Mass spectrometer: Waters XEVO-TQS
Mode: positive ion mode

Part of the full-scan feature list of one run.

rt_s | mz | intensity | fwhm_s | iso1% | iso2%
9 | 487.685 | 2.9e7 | 43 | - | -
9 | 832.498 | 2.7e7 | 9 | - | -
10 | 408.693 | 3.0e7 | 30 | - | -
11 | 832.242 | 2.7e7 | 8 | - | -
16 | 334.692 | 2.9e7 | 14 | - | -
18 | 832.178 | 3.0e7 | 69 | - | -
19 | 736.553 | 2.8e7 | 16 | - | -
22 | 712.550 | 2.7e7 | 18 | - | -
22 | 536.141 | 2.6e7 | 14 | - | -
25 | 612.313 | 2.7e7 | 8 | - | -
27 | 833.074 | 2.7e7 | 33 | - | -
30 | 760.235 | 2.9e7 | 35 | - | -
31 | 832.754 | 2.7e7 | 46 | - | -
35 | 686.371 | 3.3e7 | 65 | - | -
35 | 694.628 | 3.0e7 | 51 | - | -
37 | 832.690 | 2.6e7 | 14 | - | -
40 | 362.666 | 2.7e7 | 14 | - | -
41 | 832.818 | 2.7e7 | 46 | - | -
42 | 832.626 | 3.0e7 | 16 | - | -
45 | 408.693 | 3.0e7 | 14 | - | -
45 | 240.202 | 2.7e7 | 21 | - | -
46 | 832.306 | 2.5e7 | 6 | - | -
48 | 832.498 | 3.0e7 | 14 | - | -
48 | 240.138 | 2.7e7 | 8 | - | -
50 | 535.757 | 2.8e7 | 17 | - | -
55 | 832.690 | 2.6e7 | 10 | - | -
56 | 737.321 | 2.8e7 | 10 | - | -
57 | 831.602 | 3.0e7 | 61 | - | -
57 | 536.141 | 2.7e7 | 14 | - | -
59 | 612.313 | 2.7e7 | 19 | - | -
63 | 832.626 | 2.7e7 | 13 | - | -
63 | 712.550 | 2.5e7 | 7 | - | -
64 | 832.882 | 2.8e7 | 37 | - | -
66 | 833.010 | 2.9e7 | 24 | - | -
66 | 240.266 | 2.5e7 | 11 | - | -
67 | 760.235 | 3.0e7 | 14 | - | -
67 | 694.756 | 2.8e7 | 18 | - | -
70 | 409.461 | 2.9e7 | 41 | - | -
70 | 408.693 | 2.9e7 | 16 | - | -
70 | 535.821 | 2.7e7 | 10 | - | -
